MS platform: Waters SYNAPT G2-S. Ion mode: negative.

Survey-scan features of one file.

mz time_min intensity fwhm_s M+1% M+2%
202.071 0.90 6.7e2 15 - -
217.975 0.90 5.8e2 20 - -
152.895 0.98 5.4e2 28 - -
296.958 1.04 8.2e2 15 - -
370.901 1.04 8.1e2 20 - -
219.077 1.04 4.8e2 20 - -
199.939 1.04 4.4e2 12 - -
196.883 1.04 3.7e2 25 - -
251.075 1.04 3.6e2 28 - -
165.066 1.04 3.2e2 25 - -
108.020 1.04 3.1e2 23 - -
160.061 1.10 7.9e2 23 - -
130.051 1.10 6.5e2 15 - -
140.010 1.10 4.9e2 15 - -
183.014 1.10 4.1e2 33 - -
178.964 1.10 2.7e2 16 - -
458.972 1.10 2.4e2 20 - -
342.939 1.18 6.5e2 23 - -
171.040 1.18 6.3e2 16 - -
284.086 1.18 5.0e2 28 - -
394.127 1.18 4.1e2 25 - -
151.001 1.18 3.8e2 28 - -
252.998 1.18 3.0e2 33 - -
248.896 1.18 2.8e2 28 - -
236.967 1.24 1.0e3 13 - -
157.014 1.24 1.0e3 23 - -
291.014 1.24 9.6e2 12 - -
285.055 1.24 6.8e2 16 - -
174.076 1.24 5.2e2 12 - -
242.065 1.24 5.0e2 25 - -
154.062 1.24 5.0e2 16 - -
277.081 1.24 4.2e2 16 - -
186.929 1.32 6.7e2 36 - -
172.061 1.32 4.5e2 33 - -
440.083 1.32 3.7e2 23 - -
206.984 1.32 3.5e2 28 - -
109.030 1.37 9.2e2 13 - -
329.045 1.37 6.2e2 25 - -
234.004 1.37 5.1e2 15 - -
152.071 1.37 4.3e2 20 - -
